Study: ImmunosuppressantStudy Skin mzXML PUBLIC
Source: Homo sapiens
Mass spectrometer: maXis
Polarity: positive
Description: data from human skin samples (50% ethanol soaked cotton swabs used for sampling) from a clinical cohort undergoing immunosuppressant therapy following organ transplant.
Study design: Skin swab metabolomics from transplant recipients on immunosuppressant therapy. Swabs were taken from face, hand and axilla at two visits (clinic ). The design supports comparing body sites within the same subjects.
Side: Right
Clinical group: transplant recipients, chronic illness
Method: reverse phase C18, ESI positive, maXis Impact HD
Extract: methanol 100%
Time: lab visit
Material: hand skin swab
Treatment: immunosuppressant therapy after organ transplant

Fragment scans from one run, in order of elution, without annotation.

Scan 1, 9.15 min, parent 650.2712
650.270 100
648.489 4
647.479 6
505.349 4
394.230 3
393.226 3
371.241 3
299.063 5
251.130 3
239.097 9
227.039 3
211.093 10
207.104 5
167.055 13
163.078 5
147.048 11
133.087 9
119.054 8
89.060 6

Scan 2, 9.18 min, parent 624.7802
623.035 28
622.029 100
621.420 14
564.386 5
563.381 11
541.012 7
540.008 10
505.336 11
477.992 7
467.804 5
467.302 5
448.294 6
447.294 14
409.268 7
396.373 7
395.368 13
393.973 5
390.249 5
389.250 11
313.195 6
290.925 5
251.141 7
233.174 11
212.100 8
211.094 47
189.092 6
177.114 8
175.132 11
147.048 9
133.085 7
119.053 18
117.094 14

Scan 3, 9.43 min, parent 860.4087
429.090 8
355.070 17
299.062 11
295.157 14
251.131 40
239.095 22
233.121 12
225.044 11
221.139 12
208.107 11
207.105 69
191.074 8
189.095 24
177.113 35
167.056 17
163.079 48
159.103 15
149.046 11
147.048 55
145.069 22
144.078 8
134.090 8
133.087 100
120.054 8
119.053 57
115.076 16
89.061 42

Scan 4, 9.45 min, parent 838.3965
359.029 9
355.071 18
299.063 15
295.159 11
251.132 45
240.096 8
239.095 28
233.122 12
225.044 15
221.139 12
221.086 9
208.107 9
207.106 74
191.075 8
189.095 29
177.113 36
167.056 20
163.080 50
159.103 17
149.046 13
148.050 8
147.048 63
145.068 21
133.087 100
119.054 69
115.077 13
89.061 51

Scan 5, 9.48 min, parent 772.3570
359.030 10
355.071 16
299.062 24
295.157 11
251.131 56
239.096 41
233.119 15
225.045 18
221.085 12
208.107 15
207.106 89
191.074 11
189.095 27
177.113 37
167.056 36
164.081 10
163.079 75
159.103 15
149.046 19
148.050 11
147.048 97
145.069 21
134.090 10
133.087 96
120.056 10
119.054 100
115.077 13
89.061 51

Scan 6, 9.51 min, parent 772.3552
359.026 10
355.069 19
299.064 15
285.012 9
252.135 9
251.131 34
239.095 32
233.121 11
225.044 20
208.107 12
207.106 58
191.073 9
189.095 21
177.112 30
167.055 35
165.057 10
163.079 61
159.103 10
149.046 17
147.048 62
145.068 21
133.087 84
120.054 10
119.053 100
89.061 60

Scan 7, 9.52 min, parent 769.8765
767.597 10
373.080 9
359.025 17
355.070 20
299.063 15
295.156 16
281.049 13
252.137 15
251.131 42
239.096 33
233.121 17
225.044 12
221.083 12
208.107 13
207.105 66
189.095 22
177.113 33
168.055 10
167.055 62
165.057 14
163.079 64
149.046 21
148.049 19
147.049 99
145.069 20
134.089 11
133.087 88
119.053 100
115.075 12
89.061 72
87.046 12
77.007 9

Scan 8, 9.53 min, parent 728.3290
725.586 11
359.029 11
355.070 14
299.062 21
251.131 32
239.096 39
233.121 16
225.044 14
221.083 11
208.108 8
207.105 67
189.095 20
177.112 21
167.056 38
165.059 12
163.080 62
149.046 11
148.050 12
147.048 77
145.069 20
133.087 67
120.056 8
119.053 100
115.077 11
89.061 46

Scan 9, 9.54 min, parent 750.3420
359.027 19
355.069 38
299.061 43
251.131 43
239.096 55
225.042 39
222.091 16
207.105 85
189.092 19
177.114 41
169.039 21
167.057 53
164.081 20
163.078 69
159.103 22
147.047 100
145.067 32
133.087 90
121.034 22
119.053 97
115.075 17
103.020 20
89.062 39

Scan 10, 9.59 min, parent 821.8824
359.030 9
355.069 25
299.062 19
295.158 11
293.176 7
252.131 9
251.132 50
249.152 9
239.096 27
233.120 17
225.044 20
221.137 8
221.085 9
208.105 14
207.105 93
191.073 10
189.095 21
177.113 31
167.056 35
165.059 9
164.080 11
163.079 62
159.101 12
149.045 12
147.048 80
145.069 21
134.089 8
133.087 92
119.053 100
115.077 11
89.061 45

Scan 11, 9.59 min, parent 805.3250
805.325 100
803.598 3
299.062 2
251.131 4
239.094 6
233.121 2
225.045 3
221.084 2
207.105 9
189.095 3
177.114 3
167.055 5
164.081 2
163.079 8
149.046 3
148.051 2
147.048 8
145.068 4
133.087 10
119.053 11
89.061 5

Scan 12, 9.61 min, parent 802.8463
355.071 13
299.062 22
295.160 13
252.133 12
251.132 39
239.095 28
233.121 14
225.043 17
208.108 20
207.105 73
189.095 21
177.112 37
167.056 33
165.060 13
164.082 12
163.079 55
159.103 12
149.045 17
147.048 100
145.069 17
134.090 12
133.087 88
119.053 96
89.061 53

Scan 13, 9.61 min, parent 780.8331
355.066 13
299.062 17
293.175 14
251.131 36
240.097 9
239.096 31
233.120 11
225.043 21
221.085 12
208.106 11
207.106 80
191.075 9
189.096 15
177.113 36
167.056 26
165.059 15
164.082 8
163.079 66
149.047 9
147.048 70
145.068 16
133.087 73
121.033 9
120.054 14
119.053 100
89.061 31

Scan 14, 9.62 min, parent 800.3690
355.068 24
299.062 22
295.157 11
251.131 59
249.152 11
240.094 14
239.096 30
233.121 10
225.043 16
221.137 9
221.083 11
208.108 9
207.105 100
191.075 12
189.096 25
177.113 29
167.056 38
163.079 82
149.045 14
148.050 13
147.048 90
145.069 26
133.087 86
120.054 10
119.053 78
115.075 22
103.021 10
89.061 41
77.007 9

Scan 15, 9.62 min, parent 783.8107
783.811 84
782.310 100
781.609 2
299.059 3
255.232 2
251.130 3
240.095 3
239.094 4
225.043 3
208.105 2
207.106 6
189.093 2
177.112 3
167.055 7
164.081 2
163.079 5
149.045 2
148.052 2
147.049 6
133.087 9
119.053 9
89.061 5

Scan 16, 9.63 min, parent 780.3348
381.231 8
359.030 9
355.070 13
299.061 19
295.158 9
255.231 8
251.131 37
249.152 8
239.095 40
233.121 9
225.044 14
221.087 8
208.107 8
207.105 69
205.127 9
191.074 12
189.094 22
177.113 24
167.056 25
165.057 11
164.083 9
163.079 61
149.045 13
148.050 12
147.048 58
145.069 19
134.090 10
133.087 70
119.054 100
89.061 46

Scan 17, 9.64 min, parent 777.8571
359.030 11
355.070 10
337.203 12
299.063 22
295.160 10
293.176 11
252.132 12
251.132 43
240.095 9
239.095 27
233.119 15
225.042 16
221.138 7
221.085 10
207.105 100
195.051 9
191.074 10
189.094 24
187.113 7
177.113 24
167.056 29
165.060 13
164.080 13
163.079 70
159.104 9
149.045 11
147.048 88
145.068 15
133.087 90
121.033 9
120.055 7
119.053 99
115.077 8
103.021 9
89.061 49
77.006 7

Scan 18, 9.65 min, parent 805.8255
805.823 88
804.323 100
803.598 26
802.583 18
355.068 10
281.247 7
249.151 7
239.097 9
225.041 5
208.107 7
207.106 12
177.114 5
177.052 6
167.056 12
164.071 6
163.079 8
147.049 18
133.088 20
119.055 12
115.077 12
89.061 5
75.027 6

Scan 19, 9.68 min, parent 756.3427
754.580 20
753.582 19
356.072 10
355.071 13
337.203 11
299.064 23
295.159 11
251.129 31
249.153 11
239.094 52
233.119 15
225.045 28
221.085 9
208.107 14
207.105 80
195.050 9
189.095 23
177.113 27
169.038 13
168.058 10
167.056 40
165.058 23
163.080 64
149.043 24
148.050 14
147.048 74
145.069 17
133.087 100
120.054 12
119.053 93
89.061 37

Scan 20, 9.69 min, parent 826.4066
824.559 18
823.625 34
823.577 25
435.223 16
360.025 17
355.068 17
309.194 21
299.063 32
297.282 22
284.268 16
283.260 55
283.174 35
270.247 24
269.248 41
256.234 23
255.232 41
243.230 17
239.150 26
239.092 23
225.042 19
221.141 50
207.106 29
189.095 20
188.103 21
178.117 34
177.113 83
175.101 22
167.055 31
147.049 37
145.068 20
144.077 17
133.086 100
119.055 17
115.075 18
89.061 59
87.045 17

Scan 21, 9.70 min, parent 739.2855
739.284 100
737.578 3
283.268 3
283.175 3
256.237 3
255.231 6
251.131 4
239.094 3
207.106 7
177.111 5
167.058 6
163.082 4
147.048 4
133.086 11
119.054 5
89.061 10

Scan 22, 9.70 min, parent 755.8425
754.015 23
753.585 100
753.474 15
753.323 13
299.061 15
283.177 24
281.249 12
251.132 29
239.097 30
225.044 18
223.065 21
221.142 15
221.084 15
208.106 21
207.104 52
189.095 14
188.106 17
177.114 39
167.055 29
165.058 26
163.079 42
149.045 32
147.048 54
145.071 26
144.076 13
133.087 90
119.054 74
89.061 63

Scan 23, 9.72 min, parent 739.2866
739.285 100
523.269 7
299.062 7
283.175 10
255.231 9
225.044 6
221.140 14
207.106 11
188.105 12
177.113 38
167.055 14
166.091 7
149.044 7
147.048 6
145.068 8
144.078 15
133.087 37
119.052 14
89.061 9
87.046 5

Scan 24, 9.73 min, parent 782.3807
701.396 9
679.455 10
657.367 13
613.341 11
563.374 9
525.285 10
447.292 9
438.285 9
419.225 10
331.176 11
327.204 11
299.062 11
297.282 10
283.262 13
283.177 25
255.230 23
239.093 16
233.122 11
225.045 9
221.140 22
207.106 16
189.094 13
188.104 9
177.113 84
175.096 10
167.056 13
166.090 21
163.078 13
159.104 13
147.048 14
144.077 22
134.091 10
133.087 100
119.053 11
116.075 9
89.061 33

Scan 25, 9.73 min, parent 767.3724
764.518 9
745.416 9
657.354 11
613.340 16
485.288 14
435.217 11
355.068 10
327.199 15
309.190 17
299.062 21
283.176 48
265.164 12
251.129 14
239.151 9
239.096 20
225.043 16
222.142 10
221.139 35
207.106 18
188.108 10
177.113 90
175.097 11
167.056 22
166.089 19
163.081 9
147.048 17
145.070 10
144.078 39
134.090 16
133.088 100
131.070 10
89.061 55

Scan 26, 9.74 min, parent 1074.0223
1074.022 36
1072.046 11
1071.539 10
1071.042 10
429.090 7
355.070 10
299.061 8
295.157 16
265.165 8
252.133 8
251.131 46
239.095 11
233.120 16
221.140 19
208.108 8
207.106 50
205.125 8
203.129 8
191.075 8
189.095 27
188.105 10
178.115 9
177.113 63
175.097 10
167.056 10
166.090 10
163.079 32
159.102 26
147.048 31
145.069 14
144.077 9
134.091 10
133.087 100
119.053 32
115.077 17
89.061 43

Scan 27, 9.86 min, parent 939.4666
557.334 6
429.089 6
355.071 14
299.062 17
295.158 13
252.134 7
251.131 40
239.096 19
233.121 15
225.044 9
221.139 10
221.085 6
208.108 8
207.105 74
205.126 6
191.074 8
189.095 21
187.115 6
177.113 40
175.097 7
167.057 13
164.081 6
163.080 57
159.102 18
147.048 53
145.069 16
144.077 7
134.090 6
133.087 100
119.054 49
115.077 12
89.062 40
87.045 8

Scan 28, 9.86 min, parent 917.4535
429.089 7
359.028 6
355.071 10
339.185 7
299.063 16
295.158 12
277.148 7
252.134 6
251.132 42
239.096 17
233.121 15
225.043 8
221.139 10
208.108 9
207.106 63
191.074 7
189.095 23
177.113 40
175.098 6
167.056 14
163.080 47
159.103 15
149.047 6
147.048 51
145.069 20
134.091 8
133.087 100
131.072 6
119.054 49
115.077 13
89.061 42
87.045 7

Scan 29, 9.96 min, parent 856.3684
856.368 100
299.061 1
251.130 2
241.096 1
240.093 1
239.095 3
225.044 2
221.143 1
207.105 5
189.094 1
177.113 2
167.056 3
163.079 3
159.105 2
149.047 1
147.048 5
145.069 1
133.087 6
120.057 1
119.053 5
115.074 1
89.061 3

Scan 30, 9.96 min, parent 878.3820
878.381 100
841.852 6
556.868 6
362.931 5
355.077 5
299.061 7
251.131 9
240.102 5
239.095 9
226.954 10
221.137 6
208.106 8
207.106 6
205.130 5
189.084 6
187.116 5
177.113 9
169.037 5
167.058 11
164.082 6
163.078 12
158.965 8
147.048 18
133.086 14
120.059 5
119.053 8
90.980 7
